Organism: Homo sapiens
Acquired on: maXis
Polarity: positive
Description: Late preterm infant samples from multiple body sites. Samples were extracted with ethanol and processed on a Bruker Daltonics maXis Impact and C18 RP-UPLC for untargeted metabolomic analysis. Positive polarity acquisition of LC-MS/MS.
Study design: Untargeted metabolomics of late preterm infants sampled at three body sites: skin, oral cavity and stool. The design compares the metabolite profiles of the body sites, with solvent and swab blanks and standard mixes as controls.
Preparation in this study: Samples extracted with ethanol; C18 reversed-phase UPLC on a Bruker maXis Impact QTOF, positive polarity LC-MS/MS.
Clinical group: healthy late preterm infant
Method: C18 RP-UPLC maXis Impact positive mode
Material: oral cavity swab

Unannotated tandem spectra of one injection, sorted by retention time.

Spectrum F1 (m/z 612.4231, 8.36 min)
(612.4245,999)
(315.1038,60)
(180.9930,52)
(609.3426,50)
(269.1391,44)
(283.2698,33)
(417.2465,27)
(609.4158,26)
(259.0391,25)
(561.2540,25)
(389.1754,25)
(117.0927,25)
(175.1354,21)
(610.3436,21)
(209.0623,21)
(265.1258,20)
(317.1789,17)
(543.2445,17)
(99.0068,17)
(179.0696,17)
(610.4264,14)
(487.1761,12)
(199.0038,12)
(331.0991,12)
(89.0620,11)
(563.3904,11)
(284.2684,11)
(186.1282,10)
(99.0831,9)
(609.9109,9)
(155.0734,8)
(201.1546,8)
(505.3280,8)
(409.1278,8)

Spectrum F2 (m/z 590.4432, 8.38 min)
(587.4213,999)
(588.4225,472)
(117.0925,205)
(87.0461,204)
(157.1245,143)
(180.9947,122)
(379.2158,111)
(108.0879,101)
(175.1347,98)
(143.0360,92)
(137.1095,91)
(115.0774,90)
(397.2239,83)
(99.0826,78)
(233.1812,75)
(411.3694,69)
(209.0629,61)
(265.1311,59)
(533.2495,54)
(295.1557,50)
(155.0737,45)
(587.9085,45)
(101.0991,44)
(176.1397,43)
(166.1307,43)
(227.1028,42)
(233.0938,40)

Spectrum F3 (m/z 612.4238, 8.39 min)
(612.4246,999)
(315.1029,59)
(269.1383,35)
(609.3397,33)
(180.9938,30)
(259.0387,30)
(389.1782,29)
(543.2372,23)
(610.3567,22)
(199.0015,21)
(117.0919,21)
(389.2565,19)
(175.1367,19)
(609.4102,18)
(275.0294,18)
(331.2175,18)
(317.1746,17)
(283.2625,16)
(157.1064,16)
(561.2491,16)
(487.1791,16)
(505.3487,15)
(610.4083,15)
(209.0620,13)
(177.1144,13)
(179.0698,12)
(196.9914,11)
(447.2979,11)
(409.1392,11)
(155.0753,10)
(233.1747,10)
(417.2449,10)
(157.1297,9)
(315.1804,9)
(465.1937,9)
(133.0907,9)

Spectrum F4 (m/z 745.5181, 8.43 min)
(745.5178,999)
(309.2834,27)
(310.2860,14)
(743.5007,10)
(365.1432,8)
(743.5492,8)
(337.1080,6)
(184.0756,6)
(311.2923,6)
(742.5566,5)

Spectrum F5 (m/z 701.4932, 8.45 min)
(701.4916,999)
(309.2864,19)
(311.2918,16)
(310.2878,16)
(365.1425,12)
(699.4656,6)

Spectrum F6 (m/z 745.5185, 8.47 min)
(745.5195,999)
(310.2878,41)
(184.0758,27)
(309.2809,20)
(743.5319,17)
(743.4912,13)
(365.1413,11)
(337.1041,9)
(743.4429,9)
(742.4957,8)
(445.2472,7)

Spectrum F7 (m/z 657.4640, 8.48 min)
(657.4648,999)
(311.2912,12)
(310.2859,10)
(309.2841,7)
(655.4542,6)
(338.1130,5)

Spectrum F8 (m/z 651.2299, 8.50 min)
(337.1098,999)
(309.2840,233)
(338.1122,208)
(310.2879,48)

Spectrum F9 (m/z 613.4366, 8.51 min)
(613.4378,999)
(611.4167,175)
(611.9179,126)
(317.1780,15)
(310.2846,9)
(309.2847,8)

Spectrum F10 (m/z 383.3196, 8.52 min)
(383.3175,999)
(381.3378,203)
(129.0495,65)
(338.3503,62)
(83.0864,46)

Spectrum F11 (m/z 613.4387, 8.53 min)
(613.4370,999)
(611.4147,196)
(611.9162,121)
(317.1753,19)
(337.1113,16)
(311.2923,11)
(610.4095,10)
(427.3604,9)
(610.3464,9)
(315.1067,9)
(309.2823,8)
(310.2890,8)

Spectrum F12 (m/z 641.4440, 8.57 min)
(641.4437,999)
(325.2024,71)
(337.1118,36)
(117.0921,29)
(639.4119,21)
(175.1354,16)
(447.2955,15)
(389.2543,14)
(638.4320,14)
(505.3389,13)
(338.1164,13)
(326.2060,12)
(297.2809,11)
(157.1244,11)
(563.3944,10)
(186.1292,10)
(639.3675,10)
(621.4265,10)
(305.1624,9)
(99.0807,8)
(157.1030,8)
(337.0672,8)
(227.1344,8)
(371.2466,8)
(177.1674,7)
(313.2027,7)

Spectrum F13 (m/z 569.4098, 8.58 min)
(569.4114,999)
(368.3595,339)
(369.3593,125)
(311.2993,93)
(123.1184,71)
(567.3359,67)
(567.4078,54)
(102.0913,41)
(394.3745,29)

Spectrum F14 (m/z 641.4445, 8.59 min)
(641.4451,999)
(325.2039,49)
(337.1098,40)
(117.0923,21)
(447.3029,17)
(175.1332,17)
(389.2556,15)
(563.3787,15)
(233.1778,15)
(313.2005,13)
(186.1268,13)
(638.4347,13)
(331.2126,11)
(639.4453,11)
(255.1572,11)
(621.4326,10)
(297.2837,9)
(390.2592,9)
(639.3926,9)
(338.1123,9)
(99.0817,9)
(638.9345,8)
(326.2037,8)
(505.3463,7)
(227.1296,7)
(303.1522,6)

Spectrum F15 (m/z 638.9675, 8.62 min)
(325.2060,999)
(337.1099,937)
(117.0932,798)
(447.3002,634)
(175.1353,506)
(563.3803,443)
(186.1260,431)
(313.2060,413)
(389.2546,408)
(505.3413,400)
(637.4310,369)
(157.1076,322)
(621.4263,298)
(635.4321,260)
(331.2144,257)
(371.2415,239)
(635.4990,224)
(338.1179,208)
(326.2057,203)
(233.1793,196)
(448.3003,193)
(99.0828,188)
(429.2971,181)
(108.0878,174)
(637.3790,170)
(305.1641,152)
(506.3462,152)
(149.0614,150)
(564.3973,148)
(115.0795,141)
(445.2864,140)
(503.3157,140)

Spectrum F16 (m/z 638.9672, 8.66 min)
(325.2013,999)
(337.1104,736)
(117.0932,526)
(175.1363,388)
(447.3013,355)
(637.4329,341)
(115.0766,299)
(326.2101,281)
(157.1266,280)
(635.4326,231)
(505.3411,229)
(635.4827,227)
(637.3971,224)
(338.1087,216)
(331.2135,206)
(297.2855,191)
(636.4981,188)
(621.4378,186)
(313.2099,175)
(563.3826,164)
(448.3029,150)
(121.0663,141)
(133.0879,139)
(636.4420,139)

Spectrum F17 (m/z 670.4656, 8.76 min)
(670.4662,999)
(667.5203,56)
(117.0916,44)
(668.5308,33)
(325.2044,19)
(667.4548,18)
(365.1359,17)
(505.3483,16)
(149.0600,15)
(175.1352,15)
(447.2974,15)
(389.2585,14)
(621.4302,12)
(311.3088,12)
(506.3547,12)
(668.4257,12)
(233.1780,12)
(622.4349,10)
(563.3829,10)
(115.0752,10)
(366.1433,9)
(255.1534,9)
(157.1023,8)

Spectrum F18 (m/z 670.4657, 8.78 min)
(670.4667,999)
(667.5208,26)
(175.1356,23)
(447.2961,22)
(117.0937,19)
(325.2005,14)
(621.4252,13)
(505.3381,13)
(186.1270,12)
(389.2569,12)
(668.5280,12)
(563.3866,12)
(365.1429,12)
(667.4461,11)
(371.2480,10)
(157.1053,9)
(313.2009,9)
(233.1787,8)
(291.2230,8)
(448.3108,6)
(390.2600,6)
(115.0788,6)
(89.0617,5)
(337.1054,5)
(255.1609,5)
(668.4586,5)

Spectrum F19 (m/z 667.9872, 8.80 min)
(117.0926,999)
(447.3002,570)
(175.1350,548)
(505.3426,530)
(389.2565,508)
(365.1424,435)
(665.4942,368)
(233.1801,365)
(621.4224,349)
(157.1058,306)
(665.4358,289)
(325.2024,277)
(506.3407,276)
(115.0767,257)
(331.2143,254)
(186.1273,238)
(563.3860,234)
(666.4462,197)
(313.2020,190)
(371.2449,171)
(429.2897,164)
(291.2293,159)
(215.1459,155)
(390.2584,154)
(622.4319,151)
(448.3050,128)
(337.1093,123)
(619.4070,111)

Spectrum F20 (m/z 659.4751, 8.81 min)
(117.0916,999)
(175.1364,803)
(389.2561,790)
(447.2981,738)
(505.3423,581)
(621.4296,421)
(563.3828,354)
(331.2128,321)
(233.1784,307)
(313.2042,291)
(371.2470,249)
(506.3415,230)
(115.0779,227)
(157.1052,224)
(157.1262,214)
(564.3895,210)
(255.1606,188)
(448.3053,169)
(390.2611,157)
(503.3192,157)
(429.2913,151)
(186.1267,142)
(657.4396,135)
(545.3768,130)
(657.4866,129)
(619.4089,128)
(622.4314,110)
(118.0963,103)
(445.2795,103)
(99.0815,100)
(291.2200,100)
(603.4158,97)
(81.0336,95)
(487.3302,90)
(87.0465,86)

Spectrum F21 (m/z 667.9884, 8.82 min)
(117.0924,999)
(175.1348,990)
(447.2981,734)
(505.3437,664)
(389.2572,597)
(233.1792,500)
(331.2150,468)
(157.1066,396)
(563.3829,332)
(665.5026,305)
(313.2015,279)
(621.4298,277)
(87.0457,244)
(371.2419,244)
(366.1471,224)
(665.4464,224)
(99.0817,220)
(186.1281,208)
(365.1442,200)
(390.2633,194)
(108.0874,192)
(255.1589,187)
(115.0781,182)
(407.2044,174)
(337.1042,170)
(664.4777,168)
(325.2042,167)
(291.2198,162)
(506.3459,155)
(603.4160,154)

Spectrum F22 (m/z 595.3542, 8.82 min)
(595.3536,999)
(593.3381,157)
(539.2904,75)
(537.2728,32)
(593.3978,27)
(593.4481,25)
(540.2953,25)
(465.2174,21)
(538.2783,20)
(592.4272,18)
(261.1356,18)
(593.2083,18)
(199.1306,16)

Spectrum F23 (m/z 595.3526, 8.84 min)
(595.3530,999)
(593.3372,845)
(537.2757,289)
(539.2886,174)
(593.4089,134)
(481.2156,97)
(337.1123,73)
(538.2809,53)
(95.0876,52)
(199.1377,49)
(466.2216,48)
(463.1929,46)
(540.2903,37)

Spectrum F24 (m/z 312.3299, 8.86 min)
(149.0618,999)
(312.3316,803)
(105.0351,337)
(88.0767,136)
(150.0642,43)
(310.3170,41)

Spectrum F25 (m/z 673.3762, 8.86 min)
(670.4658,999)
(670.9681,714)
(671.4683,270)
(673.3770,200)
(669.9582,154)
(407.2102,76)

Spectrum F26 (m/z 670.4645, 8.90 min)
(670.4618,999)
(365.1409,61)
(115.0752,60)
(459.3277,53)
(667.5211,48)
(215.0185,38)
(668.4813,36)
(460.3397,28)
(387.2406,28)
(325.2082,27)
(667.4409,25)
(233.1827,22)
(169.0141,22)
(157.1250,21)
(185.1189,20)
(175.1356,19)
(563.3793,19)
(621.4327,19)
(233.0377,18)
(619.4093,18)
(323.0841,17)
(447.2938,17)
(271.0858,16)
(543.2367,16)
(143.1099,15)
(407.2103,15)

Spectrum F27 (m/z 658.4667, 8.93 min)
(115.0764,999)
(655.4451,351)
(387.2385,256)
(655.9409,240)
(445.2836,204)
(311.1889,184)
(503.3217,125)
(157.1247,124)
(446.2859,95)
(656.4479,95)
(388.2411,92)
(658.4666,92)
(99.0802,84)
(389.2515,82)
(175.1367,74)
(447.3000,74)
(227.1283,73)
(289.2090,72)
(117.0907,71)
(305.0689,66)
(136.0638,64)
(323.0817,62)
(337.1104,61)
(561.3660,60)
(305.1628,58)
(101.0588,58)
(156.0970,56)
(485.3209,55)
(116.0787,55)
(329.1946,52)
(619.4220,52)
(313.2051,51)
(504.3332,51)
(97.0684,50)
(213.1139,48)
(133.0858,46)

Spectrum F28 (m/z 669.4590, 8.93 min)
(669.4578,999)
(197.0126,109)
(215.0202,70)
(365.1360,60)
(325.2017,45)
(667.5259,43)
(115.0768,41)
(271.0812,38)
(667.0962,36)
(667.4433,33)
(233.0344,33)
(459.3319,32)
(387.2414,31)
(169.0158,30)
(666.5142,25)
(563.3850,23)
(337.1085,22)
(187.0256,21)
(97.0668,21)
(143.1093,20)
(185.1207,20)
(447.2952,19)
(117.0934,18)
(445.2805,15)
(81.0330,15)
(311.2958,15)

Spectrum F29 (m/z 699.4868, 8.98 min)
(699.4863,999)
(117.0921,34)
(175.1364,30)
(447.3001,22)
(389.2569,20)
(505.3427,19)
(621.4285,18)
(563.3842,17)
(679.4634,17)
(186.1254,16)
(233.1785,11)
(157.1031,10)
(311.2997,9)
(622.4352,9)
(133.0853,9)
(696.4543,9)
(331.2166,9)
(81.0338,7)
(697.4795,6)
(313.2088,6)
(429.2814,6)
(506.3470,6)
(371.2486,6)
(184.0742,6)
(157.1262,5)
(564.3811,5)
(339.2980,5)
(487.3401,5)
(255.1591,5)

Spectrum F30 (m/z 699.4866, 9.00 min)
(699.4861,999)
(505.3407,29)
(447.2990,29)
(175.1355,29)
(117.0930,27)
(389.2540,22)
(621.4285,19)
(563.3884,18)
(186.1260,17)
(679.4716,13)
(331.2146,12)
(233.1765,11)
(157.1117,11)
(696.4705,9)
(564.3792,8)
(448.2960,8)
(506.3406,8)
(313.2036,7)
(697.5317,7)
(215.1502,7)
(81.0326,6)
(311.3004,6)
(429.2923,6)
(371.2422,5)
(184.0775,5)
(697.4942,5)

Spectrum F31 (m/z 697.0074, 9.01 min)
(117.0919,999)
(175.1342,831)
(447.2955,771)
(389.2565,642)
(505.3424,522)
(157.1055,493)
(563.3823,490)
(621.4208,479)
(186.1286,476)
(233.1777,419)
(695.4799,298)
(331.2145,282)
(313.2041,266)
(679.4580,239)
(215.1474,222)
(448.3031,222)
(506.3417,202)
(273.1873,192)
(115.0754,191)
(371.2495,186)
(255.1610,178)
(503.3232,171)
(332.2231,150)
(564.3809,149)
(99.0808,145)
(693.4699,145)
(372.2479,139)
(291.2242,134)
(603.4210,131)
(680.4747,130)
(445.2830,119)
(622.4374,116)
(429.2854,105)

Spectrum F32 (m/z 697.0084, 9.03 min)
(117.0929,999)
(505.3430,940)
(175.1344,868)
(186.1280,727)
(389.2561,703)
(447.2980,682)
(157.1055,546)
(621.4239,522)
(563.3812,517)
(679.4679,487)
(233.1785,430)
(693.4587,390)
(157.1227,336)
(331.2155,319)
(695.4775,303)
(215.1440,233)
(506.3450,229)
(619.4095,226)
(99.0836,223)
(694.4659,217)
(115.0785,210)
(313.2029,179)
(429.2915,172)
(561.3688,170)
(371.2526,163)
(255.1619,154)
(390.2551,150)
(564.3833,150)
(448.2991,144)
(622.4296,144)
(680.4615,142)
(291.2185,140)
(87.0465,139)

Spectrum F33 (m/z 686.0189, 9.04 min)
(117.0926,999)
(389.2551,903)
(447.2984,786)
(505.3434,738)
(563.3810,729)
(175.1351,680)
(115.0769,534)
(621.4289,468)
(233.1762,436)
(679.4702,433)
(313.2039,412)
(331.2136,368)
(157.1246,356)
(157.1063,239)
(506.3449,220)
(564.3856,215)
(99.0820,201)
(371.2436,200)
(108.0879,181)
(255.1602,173)
(503.3240,172)
(445.2776,163)
(561.3651,154)
(81.0328,146)
(448.3023,146)
(622.4356,145)
(390.2611,140)
(680.4692,116)
(619.4095,116)
(215.1483,113)
(186.1302,106)
(87.0426,103)
(387.2443,101)
(487.3262,101)
(545.3679,97)
(429.2871,90)

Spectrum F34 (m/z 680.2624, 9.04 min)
(365.1408,999)
(337.1094,433)
(366.1444,211)
(117.0926,109)
(338.1120,90)
(175.1357,77)
(108.0869,77)
(157.1250,63)
(115.0758,52)
(99.0814,49)
(87.0451,44)
(233.1775,41)

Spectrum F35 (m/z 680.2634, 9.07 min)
(365.1404,999)
(337.1086,488)
(366.1440,192)
(338.1116,86)
(117.0919,79)
(175.1335,62)
(87.0452,55)
(157.1253,51)
(677.4512,51)
(108.0877,51)
(115.0766,45)
(99.0824,45)
(677.9556,44)

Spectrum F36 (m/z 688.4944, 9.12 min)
(115.0761,999)
(445.2838,305)
(387.2421,278)
(117.0928,260)
(311.1869,251)
(684.9641,250)
(503.3227,250)
(173.1201,248)
(561.3694,210)
(389.2594,199)
(505.3378,179)
(685.4730,177)
(97.0654,141)
(329.1971,139)
(447.2914,139)
(685.4321,135)
(233.1774,116)
(175.1357,113)
(116.0797,109)
(685.9722,108)
(446.2804,105)
(504.3258,105)
(156.0945,103)
(157.1208,103)
(621.4274,97)
(81.0338,91)
(619.4141,89)
(485.3144,85)
(271.1929,84)
(313.1990,83)
(388.2466,80)
(231.1608,79)
(563.3745,73)
(289.2044,72)
(118.0951,72)
(370.2274,62)

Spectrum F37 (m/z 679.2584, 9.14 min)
(365.1399,999)
(337.1092,470)
(366.1428,192)
(338.1102,94)

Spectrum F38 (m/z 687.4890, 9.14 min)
(684.4630,999)
(684.9625,852)
(685.4641,464)
(115.0766,221)
(387.2376,95)
(117.0927,83)
(685.9591,81)
(661.4644,67)
(503.3188,63)
(687.4815,63)
(561.3649,51)
(389.2483,48)
(289.2031,48)
(311.1855,47)
(329.1983,46)
(447.3023,46)
(157.1261,44)
(388.2416,42)

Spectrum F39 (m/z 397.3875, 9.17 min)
(176.9720,999)
(161.1349,839)
(175.1487,772)
(147.1193,747)
(95.0872,730)
(397.3894,520)
(109.1002,512)
(81.0704,508)
(121.1025,449)
(337.1081,382)
(395.3706,319)

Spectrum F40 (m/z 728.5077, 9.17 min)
(728.5073,999)
(724.9747,48)
(725.4744,44)
(447.2991,41)
(117.0919,35)
(505.3395,29)
(389.2539,28)
(679.4594,18)
(175.1358,18)
(563.3804,16)
(157.1245,15)
(233.1770,14)
(725.9896,14)
(506.3474,13)
(621.4224,13)
(157.1053,12)
(313.2014,12)
(726.5003,12)
(331.2104,11)
(448.2994,10)
(99.0817,10)
(680.4731,10)
(291.2234,9)
(186.1275,9)
(429.2899,8)
(622.4317,8)
(337.1122,6)
(725.5690,5)
(365.1369,5)
(564.3917,5)
(118.0933,5)
